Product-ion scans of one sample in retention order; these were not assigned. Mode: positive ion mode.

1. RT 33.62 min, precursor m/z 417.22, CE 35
210.01 | 9999
372.02 | 834
150.89 | 491

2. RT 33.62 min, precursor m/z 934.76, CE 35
915.97 | 9999
921.74 | 8080
900.47 | 7172
914.23 | 6894
917.82 | 6493
902.47 | 5683
898.08 | 5600
918.55 | 5522
923.17 | 4787
903.90 | 4001

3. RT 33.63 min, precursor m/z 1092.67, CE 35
1067.96 | 9999
1065.39 | 7587
1076.13 | 5707
1060.27 | 4938
1062.89 | 4924
1073.66 | 4719
1078.47 | 3947
1071.12 | 3227
1057.31 | 2744
1079.61 | 2517

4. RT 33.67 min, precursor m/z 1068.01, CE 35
1051.27 | 9999
1030.49 | 7162
1054.69 | 6777
1048.95 | 5995
1032.88 | 4951
1053.11 | 4336
1041.74 | 4016
1052.04 | 3779
1053.82 | 3750
1044.28 | 3088

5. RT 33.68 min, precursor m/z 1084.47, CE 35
1065.43 | 9999
1067.80 | 9467
1062.92 | 7172
1049.31 | 3723
1060.37 | 3537
1051.74 | 3510
1068.54 | 2639
1071.58 | 2387
1044.52 | 2308
1069.45 | 2204

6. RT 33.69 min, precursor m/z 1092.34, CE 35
1067.43 | 9999
1065.39 | 9018
1057.33 | 8251
1062.90 | 8046
1076.16 | 7558
1060.13 | 7172
1079.03 | 7011
1068.09 | 5458
1078.04 | 5073
1073.82 | 4316

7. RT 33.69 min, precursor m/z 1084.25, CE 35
1065.45 | 9999
1067.74 | 9569
1062.82 | 6176
1049.13 | 3855
1060.65 | 3667
1070.28 | 2929
1069.10 | 2898
1047.04 | 2636
1071.87 | 2527
1044.63 | 2091

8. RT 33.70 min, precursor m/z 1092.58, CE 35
1067.89 | 9999
1073.73 | 6303
1078.80 | 4855
1065.40 | 4614
1062.38 | 3884
1076.34 | 3647
1059.89 | 3095
1069.94 | 2988
1071.12 | 2922
1063.03 | 2817

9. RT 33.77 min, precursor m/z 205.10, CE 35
187.99 | 9999

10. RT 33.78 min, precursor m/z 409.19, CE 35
205.05 | 9999
187.98 | 3440

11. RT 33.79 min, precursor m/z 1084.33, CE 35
1065.36 | 9999
1067.85 | 6010
1063.02 | 3730
1060.07 | 3205
1046.83 | 2861
1051.86 | 2447
1070.03 | 2124
1066.70 | 1723
1061.83 | 1647
1056.29 | 1315

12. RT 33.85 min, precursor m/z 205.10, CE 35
187.95 | 9999

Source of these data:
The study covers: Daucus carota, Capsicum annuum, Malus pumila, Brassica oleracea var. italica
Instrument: LTQ-FT (Thermo Fisher Scientific)
Sample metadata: tissue: peeled bulb; organism: Allium cepa; isolate: KDRI2022_SE62_KP012
Title: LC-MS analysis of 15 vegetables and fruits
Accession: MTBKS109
